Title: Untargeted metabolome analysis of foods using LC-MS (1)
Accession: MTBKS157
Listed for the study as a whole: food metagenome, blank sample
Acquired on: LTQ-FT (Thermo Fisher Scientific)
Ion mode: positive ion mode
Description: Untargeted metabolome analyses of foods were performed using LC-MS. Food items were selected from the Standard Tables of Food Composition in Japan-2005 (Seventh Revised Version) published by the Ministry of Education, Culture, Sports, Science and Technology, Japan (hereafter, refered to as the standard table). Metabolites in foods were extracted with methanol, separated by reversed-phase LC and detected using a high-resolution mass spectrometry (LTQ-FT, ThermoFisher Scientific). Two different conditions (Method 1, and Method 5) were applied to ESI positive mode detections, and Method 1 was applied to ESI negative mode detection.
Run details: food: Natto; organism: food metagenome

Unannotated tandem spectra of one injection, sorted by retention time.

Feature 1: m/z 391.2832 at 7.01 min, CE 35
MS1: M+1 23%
mz,intensity
375.1165,8
374.2904,25
369.7792,5
350.8643,4
280.0845,100
279.1440,54
167.9442,16
166.9461,17
149.9887,48
149.0793,97

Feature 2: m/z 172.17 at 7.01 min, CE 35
mz,intensity
153.9451,14
144.1092,11
130.8920,100
125.9615,6
112.9048,5

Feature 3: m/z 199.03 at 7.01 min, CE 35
mz,intensity
181.0110,100
171.0785,21
163.0026,11
157.8439,36
154.9737,79
153.0333,7
139.9489,5
138.9162,5
128.0769,9
125.0902,22
122.1086,10
121.0435,4
111.0192,17
107.0349,5
96.9818,13
96.0521,6
83.9528,6
82.9828,23
80.9291,8
78.9456,5
71.0092,4
68.9916,12
67.0311,7

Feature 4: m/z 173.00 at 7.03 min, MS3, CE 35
mz,intensity
116.9832,82
115.1206,100

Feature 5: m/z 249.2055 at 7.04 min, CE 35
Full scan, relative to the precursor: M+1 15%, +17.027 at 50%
mz,intensity
230.9423,8
202.9984,4
174.8985,8
172.9850,100
116.8882,7
114.9804,22

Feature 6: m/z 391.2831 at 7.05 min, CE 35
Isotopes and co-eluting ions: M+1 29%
mz,intensity
378.1623,11
372.1190,12
361.2703,22
350.9050,23
345.8123,7
302.9572,6
280.0973,100
279.0496,73
275.1722,6
262.0554,5
204.8801,9
200.1284,9
167.9474,31
166.9559,74
149.9825,61
149.0362,76

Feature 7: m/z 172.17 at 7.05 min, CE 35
mz,intensity
153.9261,10
143.9514,6
130.8850,100

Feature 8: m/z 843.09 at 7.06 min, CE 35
mz,intensity
824.7930,100
745.6624,29
736.8987,75
726.3239,12
701.5587,18
630.3741,14
629.4804,57
542.8205,26
372.1875,14

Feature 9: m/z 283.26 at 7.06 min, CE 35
mz,intensity
265.2352,100
247.1457,31
242.0350,19
237.1909,7
213.2175,5
170.9707,5
168.9751,5
163.1910,9
149.1139,7
138.9860,4
135.0024,7
132.9873,4
97.0361,5

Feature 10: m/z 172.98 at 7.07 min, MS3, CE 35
mz,intensity
116.9533,100
115.1917,16
114.5619,46

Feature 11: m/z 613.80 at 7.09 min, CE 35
mz,intensity
594.9981,8
593.2657,26
585.8821,30
576.1373,21
569.9588,28
567.8658,79
567.1414,10
453.3322,13
452.3707,66
397.2831,100
396.3240,33

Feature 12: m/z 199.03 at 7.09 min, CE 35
mz,intensity
180.9679,100
171.1990,15
167.9870,4
163.1134,11
157.9026,38
154.9881,85
152.9159,10
135.0255,6
128.0823,12
125.1317,9
121.0044,24
113.9482,10
111.0277,27
108.9996,4
108.0774,9
106.9398,11
99.8890,5
98.0828,4
96.9881,42
94.9479,4
92.8722,11
82.8830,32
80.8830,4
71.9955,5

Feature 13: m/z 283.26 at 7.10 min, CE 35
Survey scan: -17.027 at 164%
mz,intensity
265.1996,100
255.1062,5
247.0429,29
241.9485,21
237.9874,6
237.0421,6
191.1527,5
177.0281,14
165.1494,9
110.9374,6

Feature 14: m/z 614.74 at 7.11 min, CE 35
mz,intensity
596.4267,100
585.8818,25
585.0717,33
580.0319,50
579.2431,37
569.6462,24
518.1641,50
444.1049,15
378.7933,16
281.8921,8

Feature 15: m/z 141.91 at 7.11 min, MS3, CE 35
mz,intensity
113.8687,8
97.8742,100

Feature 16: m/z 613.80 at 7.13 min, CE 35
mz,intensity
597.9122,54
595.9721,74
578.0043,36
567.2144,23
543.7137,49
540.0153,56
498.8316,58
465.3398,25
451.3156,100
378.3585,20
299.7823,18

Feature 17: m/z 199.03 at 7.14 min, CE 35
mz,intensity
180.9801,89
171.0204,8
163.0542,14
157.8881,43
155.0774,100
154.1710,16
152.9827,10
143.0294,4
125.0756,6
121.0953,6
114.0269,11
110.9857,13
108.9569,7
106.9543,8
99.9353,7
98.0091,9
96.8844,15
94.9930,9
92.9717,10
85.8739,5
82.9990,14
80.9553,10
69.0152,6

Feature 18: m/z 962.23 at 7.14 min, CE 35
mz,intensity
930.0142,100
495.7824,17

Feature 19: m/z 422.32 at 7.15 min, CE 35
mz,intensity
408.0558,6
405.0210,5
404.1942,17
402.4849,9
401.0585,6
391.0958,100
377.3978,5
364.3383,8
362.8345,6

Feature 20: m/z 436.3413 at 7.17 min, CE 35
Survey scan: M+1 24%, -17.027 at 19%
mz,intensity
391.0729,100

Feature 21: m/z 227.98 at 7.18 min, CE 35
mz,intensity
211.1704,23
210.1075,5
200.1716,9
186.8908,100
182.2243,43
86.0486,5

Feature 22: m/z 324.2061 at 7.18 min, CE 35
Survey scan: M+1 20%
mz,intensity
269.2458,100
268.0817,21
212.2203,6

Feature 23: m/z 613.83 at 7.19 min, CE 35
mz,intensity
612.0287,40
595.3679,98
581.8236,31
578.8002,22
551.1106,43
486.6887,100
464.9269,48
406.3025,25
405.2576,63
371.9537,19
208.1269,91

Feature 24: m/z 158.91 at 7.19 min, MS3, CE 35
mz,intensity
137.1768,4
129.0173,4
118.1178,9
114.9195,32
96.8087,100

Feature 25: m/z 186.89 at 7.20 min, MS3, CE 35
mz,intensity
163.8457,9
145.9179,100
142.9527,47
124.8923,30
114.8584,88
96.9266,26

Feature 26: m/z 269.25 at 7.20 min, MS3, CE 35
mz,intensity
253.2449,12
213.0649,100
212.1790,26

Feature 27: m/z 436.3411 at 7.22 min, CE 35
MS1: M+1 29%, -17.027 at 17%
mz,intensity
391.1298,100
279.1257,5

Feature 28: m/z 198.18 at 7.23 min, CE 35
mz,intensity
181.1608,24
180.1499,48
178.0886,10
170.1172,8
156.9378,100
152.1171,15
138.9483,6
134.8529,14
128.1033,48
124.8737,25
123.0066,7
114.0291,28
112.1078,6
110.9661,13
110.1355,10
107.0838,29
99.9914,36
96.9756,70
94.9026,40
93.0282,8
87.9281,7
84.9229,35
84.0759,23
82.9794,57
73.9042,12
72.9874,6
68.9815,14

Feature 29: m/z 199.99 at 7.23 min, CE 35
mz,intensity
181.9225,7
158.8788,100

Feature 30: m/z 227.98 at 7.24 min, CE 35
mz,intensity
211.1426,12
210.0865,8
209.2039,5
200.1720,6
199.1765,24
186.9270,100
183.1019,9
182.1517,24
171.0201,4

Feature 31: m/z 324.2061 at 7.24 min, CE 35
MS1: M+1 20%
mz,intensity
269.2820,100
268.2780,34

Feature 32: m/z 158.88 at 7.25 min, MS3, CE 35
mz,intensity
117.9939,7
117.1052,5
114.7844,32
112.9014,8
96.8837,100

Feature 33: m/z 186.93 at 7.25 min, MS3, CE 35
mz,intensity
145.8866,100
142.8778,16
135.8828,5
124.7642,28
114.9365,40
96.7791,8

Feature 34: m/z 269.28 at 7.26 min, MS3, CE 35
mz,intensity
253.1351,11
213.1290,100
212.0214,28

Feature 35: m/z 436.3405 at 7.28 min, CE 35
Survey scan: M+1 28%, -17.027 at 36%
mz,intensity
418.6765,5
391.1243,100
389.9826,5

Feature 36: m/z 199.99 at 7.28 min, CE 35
mz,intensity
183.1118,4
182.1008,6
158.8965,100
156.0904,4
154.0517,6

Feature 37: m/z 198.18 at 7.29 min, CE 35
mz,intensity
198.1799,36
180.0532,50
163.1829,7
156.9618,100
152.0965,16
138.0353,24
135.0774,12
128.0925,30
123.9364,10
121.0703,71
114.0481,24
112.8935,11
110.9551,29
107.0122,8
100.0985,9
98.0250,30
97.0774,19
94.9479,40
84.9441,33
83.0804,51
80.9296,37

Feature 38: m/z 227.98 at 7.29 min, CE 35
mz,intensity
211.1299,15
210.0732,12
200.2034,12
199.1599,21
186.9516,100
183.1432,6
182.1413,38

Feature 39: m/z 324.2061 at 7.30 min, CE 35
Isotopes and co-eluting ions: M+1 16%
mz,intensity
269.1664,100
268.1225,25

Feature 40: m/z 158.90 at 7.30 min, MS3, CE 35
mz,intensity
140.5548,6
128.8336,10
114.8158,46
96.8662,100
